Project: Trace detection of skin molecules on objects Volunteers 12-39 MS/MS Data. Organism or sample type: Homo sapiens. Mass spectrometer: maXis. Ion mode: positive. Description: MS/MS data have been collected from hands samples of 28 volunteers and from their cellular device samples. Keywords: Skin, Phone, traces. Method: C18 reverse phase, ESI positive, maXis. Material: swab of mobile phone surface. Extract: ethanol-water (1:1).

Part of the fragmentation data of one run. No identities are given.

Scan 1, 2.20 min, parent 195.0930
{"mzs": [84.9607,130.0103,135.0027,135.0478,140.9920,141.1243,142.0044,148.9720,152.9521,154.9878,159.0595,171.0785,176.1459,182.1371,184.0233,185.9842,190.9720],
 "intensities": [711,643,610,779,542,932,813,830,864,999,678,847,694,813,864,102,440]}

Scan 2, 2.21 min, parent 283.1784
{"mzs": [99.1140,127.1444,133.0844,135.1159,139.0389,155.1785,177.1185,183.2106,190.1677,221.1359,223.0997,225.1074,242.0886,243.1727,257.0756,265.1406,265.2704,281.1515],
 "intensities": [533,999,477,477,500,577,522,488,577,577,500,444,666,533,611,455,511,577]}

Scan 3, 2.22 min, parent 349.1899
{"mzs": [125.0564,144.1046,145.0563,147.0148,155.0818,184.8685,185.0804,186.0864,202.0519,227.1168,230.1236,247.0644,289.9163,291.1079,297.9779,301.1824,315.0075,347.2436],
 "intensities": [653,613,772,786,719,559,706,546,999,613,573,546,626,559,852,759,573,639]}

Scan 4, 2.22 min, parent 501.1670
{"mzs": [217.0328,221.0738,225.1073,245.0430,270.1084,272.8870,283.1088,285.1367,288.9573,298.2491,316.8561,317.0756,370.0936,395.0103,404.2169,435.6551,440.9424,477.2292],
 "intensities": [588,617,544,602,632,573,573,852,529,632,514,661,999,544,940,940,588,544]}

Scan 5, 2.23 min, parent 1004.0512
{"mzs": [299.0293,382.8998,437.1256,501.1588,621.9466,673.9530,722.4349,760.8062,775.4887,801.1155,831.3451,853.0671,872.6296,921.8752,931.6037,943.9628,945.7543,956.0037],
 "intensities": [460,365,417,287,400,356,348,348,400,304,365,408,487,330,304,999,330,348]}

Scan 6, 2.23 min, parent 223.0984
{"mzs": [85.1055,92.0631,101.9490,146.0639,181.9224,187.0869,198.9461,198.9994,206.9832,207.1405,216.9771,219.1472,223.0954],
 "intensities": [333,208,264,194,278,375,347,243,250,444,284,333,999]}

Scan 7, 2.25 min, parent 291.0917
{"mzs": [99.0939,117.0474,124.0437,139.0405,153.0873,161.0593,165.0513,179.0702,207.0609,214.9256,249.0751,251.9740,252.9219,274.0906,276.2579,281.7085,285.1803,289.1297],
 "intensities": [389,319,319,999,284,278,312,312,284,326,270,319,347,291,298,375,305,298]}

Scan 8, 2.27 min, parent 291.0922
{"mzs": [119.0510,123.0441,123.0672,139.0394,147.0460,149.0179,165.0510,189.0584,197.0403,204.0011,207.0647,217.0442,226.9217,227.0985,231.0685,232.1610,233.0557,289.1328],
 "intensities": [599,363,536,999,854,454,826,454,363,336,581,554,381,463,418,363,318,381]}

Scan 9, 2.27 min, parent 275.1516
{"mzs": [102.0633,107.0736,110.1011,116.0319,139.0387,165.1968,172.1281,186.9181,213.9237,216.9388,223.1273,234.9444,237.1078,240.1891,248.0622,261.0634,273.0937,273.1627],
 "intensities": [731,999,886,577,745,605,521,773,521,914,577,577,689,801,605,816,633,633]}

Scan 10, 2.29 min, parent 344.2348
{"mzs": [112.9889,125.0963,133.0898,175.1074,177.0469,177.1153,185.0778,210.0354,256.0497,275.8481,283.0416,306.2001,309.0113,310.2850,327.2021,327.2391,328.2075,329.1931],
 "intensities": [278,324,569,278,304,304,503,357,324,331,337,304,318,284,999,470,476,298]}

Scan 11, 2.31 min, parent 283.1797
{"mzs": [85.0992,89.0638,99.1175,114.1355,127.1511,133.0895,141.0912,155.1909,177.1106,181.1668,182.0512,187.1468,190.0443,202.0859,207.0977,254.0777,256.0945,267.0808],
 "intensities": [447,386,456,386,421,999,438,500,736,561,403,429,464,473,438,561,429,456]}

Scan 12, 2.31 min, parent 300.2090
{"mzs": [133.0884,137.0580,155.0571,155.0745,177.1094,177.1318,195.1276,209.9406,223.0920,247.0020,251.9489,259.0531,268.0739,271.9714,283.1715,283.2025,284.1792,285.1852],
 "intensities": [205,288,190,197,217,201,178,182,186,182,217,194,426,201,999,237,233,182]}

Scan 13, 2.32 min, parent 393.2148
{"mzs": [76.0307,208.1063,228.0498,233.1138,244.0853,273.0711,283.1323,289.0623,297.0279,297.0793,301.0410,311.1712,327.1436,341.2004,350.9109,355.2528,360.8784,365.2017],
 "intensities": [552,492,805,791,507,612,999,358,537,760,641,596,895,522,432,582,492,731]}

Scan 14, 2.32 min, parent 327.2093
{"mzs": [89.0561,133.0815,133.1010,135.0605,169.0532,197.0574,202.2584,212.1622,231.0719,239.1458,267.2619,269.1387,276.0367,281.0782,285.2802,286.2836,289.0487,309.1409],
 "intensities": [592,534,639,557,569,744,651,581,732,557,882,546,767,569,859,999,697,569]}

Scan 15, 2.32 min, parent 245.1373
{"mzs": [103.9303,130.9644,135.0558,144.0020,180.1271,181.9788,183.2014,186.0927,189.0067,193.1244,199.0163,199.1875,203.9674,210.9387,215.0511,217.0299,221.0413,245.1347],
 "intensities": [362,240,397,368,269,251,298,240,257,269,304,251,327,205,193,321,210,999]}

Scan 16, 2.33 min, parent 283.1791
{"mzs": [85.0981,89.0588,93.0675,95.0831,99.1117,133.0859,139.1093,142.9729,173.1552,177.1120,193.1547,199.1116,201.0525,239.1765,265.2525,267.1490,272.1254,281.1600],
 "intensities": [260,999,269,309,408,457,282,251,269,713,242,282,247,260,287,242,247,278]}

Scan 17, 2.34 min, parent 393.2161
{"mzs": [97.0635,133.0504,149.0292,195.1219,202.9518,209.0424,230.9962,238.0460,240.0414,268.0208,269.7327,293.0961,295.1902,303.0766,314.8875,327.1939,329.1825,391.6541],
 "intensities": [571,761,777,840,714,523,523,650,999,539,603,587,920,539,888,714,666,920]}

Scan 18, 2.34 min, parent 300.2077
{"mzs": [133.0865,134.0892,137.0552,170.9901,176.9994,177.1079,201.0074,223.0533,229.1622,238.1350,257.2541,260.0013,268.0717,277.0849,283.0218,283.1734,284.1797,284.2039],
 "intensities": [418,276,298,290,411,361,354,390,298,312,298,312,631,652,411,999,439,312]}

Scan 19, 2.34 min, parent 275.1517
{"mzs": [85.0285,115.0722,198.9321,198.9629,213.9210,214.9227,215.0685,233.0044,233.0287,233.7821,234.9542,235.0579,236.9397,245.0493,251.9804,257.9723,273.1532,275.1484],
 "intensities": [107,90,117,117,100,95,117,114,136,112,102,102,119,131,124,131,129,999]}

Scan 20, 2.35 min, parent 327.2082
{"mzs": [89.0580,133.0897,154.0657,155.1859,173.0793,175.0970,185.1615,229.1532,233.0591,239.1426,250.2755,263.1048,267.2679,285.2837,292.9429,304.2860,320.0606,325.1625],
 "intensities": [551,666,679,615,576,512,525,563,551,666,512,538,538,884,538,730,717,999]}

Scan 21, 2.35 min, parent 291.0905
{"mzs": [101.0614,111.0443,123.0453,139.0396,147.0385,160.9965,161.0621,165.0477,177.0603,177.0814,179.0744,194.9831,207.0661,233.0378,247.1926,271.1651,289.2549,291.0923],
 "intensities": [432,356,305,999,356,398,466,745,474,381,279,271,322,381,296,288,322,330]}

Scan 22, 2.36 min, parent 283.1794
{"mzs": [85.1019,89.0592,107.0840,142.9824,160.0794,163.1103,168.1133,170.0604,177.1450,219.0325,226.2545,227.0029,237.0408,247.2458,250.1497,265.2348,267.1360,267.2661],
 "intensities": [574,999,752,698,766,684,739,629,657,602,657,602,698,616,684,684,684,670]}

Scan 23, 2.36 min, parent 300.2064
{"mzs": [89.0543,124.9964,133.0862,137.0561,162.9630,175.0602,179.1250,184.1393,185.0747,196.0899,219.0148,268.0684,277.0789,281.1414,282.0491,283.1710,283.2029,284.1851],
 "intensities": [174,233,178,287,171,182,182,185,174,211,200,269,240,243,167,999,171,407]}

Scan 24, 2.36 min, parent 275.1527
{"mzs": [127.0704,131.0372,165.0539,176.9439,184.0367,195.9117,198.9293,201.9163,215.0598,229.0148,230.1387,232.1492,234.9467,236.9490,237.2613,239.8690,252.9631,257.1425],
 "intensities": [710,753,565,579,767,608,579,579,681,695,956,565,652,797,521,550,999,797]}

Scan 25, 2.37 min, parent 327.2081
{"mzs": [89.0571,97.1007,103.0765,133.0836,189.0013,203.0539,214.0462,229.2165,260.0077,268.0534,277.0717,281.9189,283.1925,285.2794,293.9684,298.0831,303.2913,325.1576],
 "intensities": [459,510,551,663,530,459,540,489,469,540,551,500,571,867,530,612,510,999]}

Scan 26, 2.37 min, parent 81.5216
{"mzs": [78.9505,79.0183],
 "intensities": [353,999]}

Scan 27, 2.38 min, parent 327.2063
{"mzs": [81.0655,131.0692,151.1229,154.1399,173.1475,207.0262,214.9200,227.8848,236.0011,237.8683,239.1366,267.2304,267.2727,268.0698,277.0586,285.2740,318.1780,325.1613],
 "intensities": [575,454,646,565,545,454,454,605,484,474,515,495,484,484,575,999,545,484]}

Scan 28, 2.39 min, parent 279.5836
{"mzs": [95.0851,98.9713,147.0390,149.0287,185.0742,199.0248,213.9154,216.1111,223.0992,232.0615,237.0777,238.0339,244.9810,253.1088,255.1122,259.0674,259.0883,268.0731],
 "intensities": [469,428,449,581,449,408,438,418,571,489,530,397,449,387,408,449,459,999]}

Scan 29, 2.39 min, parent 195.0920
{"mzs": [98.0614,135.0500,136.0491,138.0663,151.0398,151.0887,154.0633,164.0464,170.0087,176.8884,188.0184,195.0902],
 "intensities": [124,206,114,384,181,155,155,127,105,140,136,999]}

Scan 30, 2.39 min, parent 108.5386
{"mzs": [86.9741,87.0057,95.0270,96.0128],
 "intensities": [313,850,477,999]}

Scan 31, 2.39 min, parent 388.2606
{"mzs": [89.0599,98.0633,123.0388,131.0669,133.0848,185.0850,203.0625,221.1626,241.0347,241.1335,302.0460,362.1641,363.7136,371.2276,372.2211,372.2546,373.2337,381.1510],
 "intensities": [452,324,223,234,239,223,239,244,244,229,330,234,229,999,319,218,234,330]}

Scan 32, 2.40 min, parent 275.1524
{"mzs": [97.1031,127.0704,155.0968,180.0071,194.9277,195.9229,210.9416,215.1299,216.9655,231.1445,231.9403,235.0458,235.2379,246.0591,252.9605,257.1427,264.0961,273.1340],
 "intensities": [382,331,331,441,331,360,345,448,353,397,382,323,353,367,345,999,360,500]}

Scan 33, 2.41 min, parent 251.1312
{"mzs": [89.0599,103.0747,113.1350,127.9687,133.0872,145.0156,155.0772,167.9278,173.0742,183.9855,187.9121,197.0993,203.9362,204.0754,217.1183,225.0866,234.9391,243.0488],
 "intensities": [606,696,749,660,785,553,731,910,910,624,624,946,999,624,714,731,678,749]}

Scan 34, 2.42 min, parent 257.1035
{"mzs": [123.1138,127.1130,129.0507,137.0600,137.8644,140.9094,156.1437,165.0540,188.0188,191.0188,196.0510,197.0211,213.9212,216.9304,219.2416,234.9513,243.9394,248.2632],
 "intensities": [753,868,737,688,606,589,753,737,917,851,589,786,999,639,753,622,835,589]}

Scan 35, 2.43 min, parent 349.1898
{"mzs": [146.0231,150.9371,153.0592,155.0670,166.0390,170.9589,176.1116,185.0809,186.0827,202.0690,219.8249,257.9276,266.0257,274.0743,293.1235,307.1477,310.3624,340.1983],
 "intensities": [212,204,302,223,219,200,212,999,439,215,204,223,200,196,196,215,243,235]}

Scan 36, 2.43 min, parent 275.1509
{"mzs": [135.0004,142.0945,142.9967,146.1193,182.9996,197.1160,198.9658,214.9841,216.9466,230.0513,233.0865,234.0438,234.9467,238.0339,240.0754,257.1585,257.9756,273.1303],
 "intensities": [765,796,780,562,343,625,999,515,859,859,640,796,905,437,999,546,609,734]}

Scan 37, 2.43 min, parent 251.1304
{"mzs": [81.0708,85.0982,91.0527,97.0988,113.1286,128.9513,147.0920,147.1009,180.0444,183.0534,194.1011,212.0087,220.0815,229.0750,234.9456,235.1311,239.0720,249.0847],
 "intensities": [807,941,979,749,864,768,845,826,807,864,884,903,903,999,922,864,826,941]}

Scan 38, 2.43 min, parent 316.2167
{"mzs": [102.0923,123.1137,124.1153,148.0656,161.0621,183.0668,185.0823,193.0442,195.0665,197.0815,209.0819,227.0906,239.0566,281.1046,281.1315,282.0916,299.1325,300.1101],
 "intensities": [999,514,485,475,533,485,514,650,504,873,883,611,514,553,495,563,485,504]}

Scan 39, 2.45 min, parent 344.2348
{"mzs": [89.0617,102.9433,117.0022,130.0942,131.0736,133.0882,153.0508,163.0671,184.0555,185.0806,185.1038,220.9998,265.0728,278.0987,299.1255,311.1054,327.2007,328.2054],
 "intensities": [163,272,225,182,258,215,359,163,191,401,229,249,172,234,186,205,999,330]}

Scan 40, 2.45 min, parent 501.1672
{"mzs": [169.0479,184.0043,188.0864,199.0891,228.0467,229.0569,235.1219,242.1101,251.1288,267.1229,270.1411,285.0695,297.1169,301.0822,317.0826,334.0967,430.0325,498.1494],
 "intensities": [582,461,450,483,681,615,439,757,670,527,439,560,582,450,428,439,483,999]}

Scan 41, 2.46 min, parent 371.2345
{"mzs": [89.0599,133.0869,177.1084,178.0645,182.1423,219.2090,238.0153,244.0541,267.1327,277.0749,277.1875,316.0035,325.1790,327.0572,357.2344,358.7545,369.1146,369.1568],
 "intensities": [708,841,330,377,385,393,338,330,330,393,401,322,433,322,433,401,999,393]}

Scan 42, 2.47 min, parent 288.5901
{"mzs": [97.0693,123.0409,123.1313,184.0690,190.1374,196.0480,227.0688,228.0167,231.0566,233.0863,235.0822,251.0846,259.0647,268.0699,268.0908,270.0626,281.1180,282.9180],
 "intensities": [426,328,434,328,328,524,434,287,303,385,360,508,369,360,999,336,426,319]}

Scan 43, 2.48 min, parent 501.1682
{"mzs": [89.0580,171.0603,173.0662,207.0598,217.0884,220.0313,228.0588,231.1111,245.1365,257.0906,267.1165,317.0830,319.0368,331.2278,362.3834,369.1225,482.1858,499.1442],
 "intensities": [560,536,548,572,633,670,621,682,682,585,548,999,682,536,707,670,560,572]}

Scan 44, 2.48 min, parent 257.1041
{"mzs": [85.1000,95.9577,133.0618,135.1297,137.0599,160.1750,199.0864,203.1077,214.9840,217.0401,223.0979,237.0591,237.1020,237.9571,239.1334,239.2441,255.1025,257.1022],
 "intensities": [95,97,43,133,120,110,67,69,75,86,92,97,122,69,84,82,88,999]}

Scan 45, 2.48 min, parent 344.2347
{"mzs": [89.0602,126.0680,133.0836,134.0938,139.0061,158.0928,169.0816,177.1097,185.0776,211.0802,251.0532,263.1596,275.1057,282.8779,327.2017,328.2019,328.2415,342.2075],
 "intensities": [123,92,282,82,77,77,97,152,126,129,79,87,131,100,999,111,88,128]}

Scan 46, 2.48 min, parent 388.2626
{"mzs": [90.0611,106.0698,133.0854,149.9931,254.1474,270.0627,274.0841,283.0954,283.1824,299.7656,312.1059,314.7746,340.1102,364.7229,371.2249,372.2356,373.2179,380.1497],
 "intensities": [300,289,999,300,252,226,237,279,226,237,242,221,300,268,915,747,231,284]}

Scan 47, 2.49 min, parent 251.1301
{"mzs": [85.1037,89.0561,99.1296,103.0765,148.9501,156.0765,173.0816,191.0050,193.0814,194.1011,203.9474,204.8857,217.1030,217.1764,227.0449,232.0947,233.0530,234.9420],
 "intensities": [721,350,484,391,350,536,999,412,669,463,433,463,361,494,412,556,474,618]}

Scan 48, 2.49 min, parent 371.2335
{"mzs": [132.0819,133.0848,139.0493,178.1070,184.0853,186.0845,205.0907,213.0291,233.0742,283.0920,309.1583,315.1222,317.1854,328.2307,341.0790,351.0709,352.1001,355.0241],
 "intensities": [375,999,535,375,464,518,410,420,375,410,437,437,392,384,392,428,527,420]}

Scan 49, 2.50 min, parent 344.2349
{"mzs": [89.0554,89.0713,133.0857,140.0893,174.0254,175.0842,177.1125,185.0809,222.1311,233.0929,283.1964,290.1186,299.0987,323.7827,327.2024,327.2523,328.2100,344.2331],
 "intensities": [194,111,289,107,107,105,119,236,101,226,101,103,111,99,999,143,178,279]}

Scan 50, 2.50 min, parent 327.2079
{"mzs": [81.0674,89.0589,125.1011,127.0796,131.0466,131.1012,133.0898,135.0930,178.1154,191.9382,196.0707,222.0866,225.0123,283.1790,285.2780,293.1240,308.0655,325.1492],
 "intensities": [376,716,347,355,398,369,999,688,405,355,500,463,340,514,550,340,340,376]}

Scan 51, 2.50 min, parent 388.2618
{"mzs": [89.0592,100.9177,133.0858,172.9986,177.1072,209.1550,221.1486,225.1496,238.0834,239.1401,265.1687,273.0584,277.0789,346.1113,354.0476,371.2320,372.2313,379.1780],
 "intensities": [171,155,162,136,149,136,165,165,152,155,136,191,155,142,184,999,298,149]}

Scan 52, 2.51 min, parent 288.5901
{"mzs": [130.0809,139.0386,139.0556,155.0698,171.0997,177.0654,181.0574,195.0696,213.1398,219.1712,220.0111,235.0035,235.0401,268.0690,269.1131,272.8515,273.1472,285.0131],
 "intensities": [824,649,859,771,578,999,701,806,754,736,631,771,912,719,859,649,754,912]}

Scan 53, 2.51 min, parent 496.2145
{"mzs": [129.0555,146.0715,185.0826,209.0793,223.0716,245.0809,251.1243,257.0761,268.1125,281.1353,297.1347,305.0260,347.1517,357.1413,391.0569,398.6517,418.8003,496.2128],
 "intensities": [331,279,999,292,292,298,428,331,324,279,285,344,396,285,370,337,279,292]}

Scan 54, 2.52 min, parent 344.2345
{"mzs": [89.0606,90.0631,126.9720,133.0867,163.0876,177.1115,207.0294,222.1580,251.0064,257.1016,261.1028,268.1646,283.1503,285.0567,296.2680,327.0759,327.2022,328.2055],
 "intensities": [142,129,69,291,72,182,69,76,76,69,69,75,79,70,83,77,999,319]}

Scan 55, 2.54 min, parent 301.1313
{"mzs": [116.0750,140.9874,146.0208,182.1479,193.1411,222.0834,228.0440,252.8748,258.2473,259.0617,260.0496,268.0699,268.1090,269.0802,271.0639,282.0527,288.1436,299.1665],
 "intensities": [478,632,487,444,418,427,401,418,401,922,547,999,555,538,504,435,444,401]}

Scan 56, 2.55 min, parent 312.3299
{"mzs": [85.0997,87.0465,99.1179,145.0995,151.0790,152.0975,173.0115,183.2015,233.2202,235.1252,236.7686,253.3019,255.1218,257.0790,261.0640,264.1835,267.0713,283.9395],
 "intensities": [699,418,999,518,454,509,472,481,463,500,500,509,445,636,463,445,490,745]}

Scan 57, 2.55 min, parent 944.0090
{"mzs": [292.0794,292.1032,357.2311,415.0520,451.4780,487.8710,498.9937,501.1505,565.5928,589.0378,609.1345,648.4135,689.2850,705.8608,766.5498,800.1149,939.1586,944.0040],
 "intensities": [340,318,295,221,216,227,290,216,295,307,307,221,272,216,284,233,267,999]}

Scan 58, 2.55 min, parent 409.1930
{"mzs": [105.0688,127.0324,161.0572,183.0428,185.0445,187.1279,233.0654,259.0661,260.1010,277.0956,278.1455,281.0417,320.0609,353.1647,365.1564,391.1942,407.1892,407.3259],
 "intensities": [823,666,999,701,806,596,683,666,666,666,701,823,753,806,981,736,753,578]}

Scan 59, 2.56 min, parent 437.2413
{"mzs": [146.0749,182.0862,203.0002,206.9519,251.1259,268.1285,290.0844,297.9851,301.2414,318.2527,324.1260,327.1907,332.8624,334.1698,353.1946,376.2789,379.8517,435.2406],
 "intensities": [766,816,999,666,716,716,933,866,782,965,982,683,766,799,866,683,683,816]}

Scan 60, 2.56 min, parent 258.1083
{"mzs": [95.0832,103.0806,111.0486,155.0696,179.1012,185.0824,187.0708,189.9814,192.0620,198.9155,202.9861,203.1082,211.1295,234.9514,239.1583,241.1491,249.7444,253.0456],
 "intensities": [506,719,653,999,546,812,746,839,613,666,559,626,626,586,692,519,613,586]}

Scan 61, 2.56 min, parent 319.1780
{"mzs": [83.0851,86.0955,99.1198,107.0677,118.0609,146.0593,185.0797,198.0834,200.0670,203.0767,223.9276,278.9753,285.0732,289.0828,295.9598,299.1156,317.0972,319.1752],
 "intensities": [236,210,214,184,219,236,244,197,210,197,300,197,219,193,219,197,193,999]}

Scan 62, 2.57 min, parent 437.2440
{"mzs": [141.9572,142.0165,224.0497,243.0490,251.0662,277.1052,283.0690,293.0829,306.9494,342.2521,343.0877,369.0619,391.0921,393.0924,401.0891,419.1134,421.1066,435.1951],
 "intensities": [660,754,698,698,735,962,678,810,999,810,754,886,678,698,660,754,735,716]}

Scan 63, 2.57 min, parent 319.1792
{"mzs": [86.0955,107.0800,133.0850,145.0182,151.0742,152.0485,178.0542,182.9003,209.0773,221.9620,231.0691,235.0857,241.0793,268.0635,273.0616,291.0710,298.1741,317.1115],
 "intensities": [722,461,676,861,492,507,753,461,492,661,538,507,799,999,692,692,554,922]}

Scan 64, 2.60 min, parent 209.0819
{"mzs": [97.9904,114.0866,119.0764,123.0828,126.9673,129.0643,140.9613,149.9420,152.1170,164.1049,166.1287,171.0629,173.0950,179.0265,186.9646,191.1232,198.0496,209.0803],
 "intensities": [433,425,350,466,375,358,391,383,400,400,458,524,341,366,350,325,400,999]}

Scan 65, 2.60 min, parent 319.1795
{"mzs": [89.0543,109.0604,109.0998,130.0829,163.1154,200.1006,201.1090,205.1221,225.0716,227.0898,228.0408,238.1382,243.0518,246.0683,267.1458,291.0706,301.0893,317.1784],
 "intensities": [999,978,936,829,957,638,829,999,744,893,957,872,850,872,701,744,701,893]}

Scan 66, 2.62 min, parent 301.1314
{"mzs": [95.0792,136.9411,149.1539,183.1124,189.1351,202.1027,223.0235,227.1376,229.1351,234.9816,239.0903,250.1590,257.1583,274.7000,280.0653,289.0789,296.9489,299.1461],
 "intensities": [868,672,639,557,557,688,672,917,589,934,655,557,900,606,639,999,672,622]}

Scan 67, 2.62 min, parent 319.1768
{"mzs": [99.1137,146.1240,205.0934,209.0855,209.1315,212.8780,216.9609,237.9232,244.0696,260.9286,267.0644,267.1976,274.1663,278.6892,301.0856,301.1581,304.2893,316.8312],
 "intensities": [999,785,767,892,874,678,607,981,714,750,571,910,999,714,607,571,660,750]}

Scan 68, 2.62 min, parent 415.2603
{"mzs": [89.0563,133.0869,134.0914,139.0693,175.1022,177.1116,215.0568,216.0728,223.0918,283.1722,345.0679,360.6553,371.2114,384.0757,387.0707,389.2844,413.3192,415.2566],
 "intensities": [448,999,229,187,205,593,187,191,219,191,205,177,196,182,257,215,219,808]}

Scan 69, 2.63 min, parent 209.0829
{"mzs": [90.9730,125.9943,126.9896,137.0738,144.0019,145.9990,149.0957,168.9522,168.9832,171.9796,173.1028,175.1101,186.9535,193.1297],
 "intensities": [861,896,637,293,999,482,637,586,534,896,586,758,689,655]}

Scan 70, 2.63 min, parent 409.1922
{"mzs": [90.9768,132.0955,151.0421,161.0595,176.0455,213.1305,229.1110,279.2007,306.1132,313.0726,323.1059,327.1973,342.0161,358.1822,371.1271,378.0123,407.1891,409.1871],
 "intensities": [180,209,230,188,222,180,184,201,217,222,180,213,188,201,272,230,393,999]}

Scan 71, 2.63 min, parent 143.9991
{"mzs": [102.0272,104.0093,125.9875,131.9607,143.9971],
 "intensities": [385,999,367,321,550]}

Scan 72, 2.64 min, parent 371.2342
{"mzs": [89.0590,131.0714,133.0874,161.1101,177.1114,189.1326,221.1369,239.1523,265.1604,277.0983,283.1707,311.1968,313.2876,314.1541,349.8649,352.1711,369.1750,369.3033],
 "intensities": [775,320,999,301,512,314,634,301,333,359,486,346,301,346,326,314,461,314]}

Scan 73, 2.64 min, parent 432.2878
{"mzs": [89.0586,114.0824,117.0862,130.0693,133.0831,135.0928,177.1113,196.0315,233.0865,240.1556,260.1489,276.0962,309.1845,328.1444,390.1956,412.6609,415.2518,416.2540],
 "intensities": [345,108,99,106,293,135,253,104,88,97,108,101,115,88,104,104,999,108]}

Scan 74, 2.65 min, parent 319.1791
{"mzs": [86.1028,137.1391,146.1197,151.0789,174.0960,176.1090,181.0491,191.0271,196.1317,209.0857,209.1145,213.9153,227.8938,257.0757,259.0947,274.8420,275.0134,291.0063],
 "intensities": [517,447,717,505,552,470,435,459,435,364,999,552,459,494,529,364,400,435]}
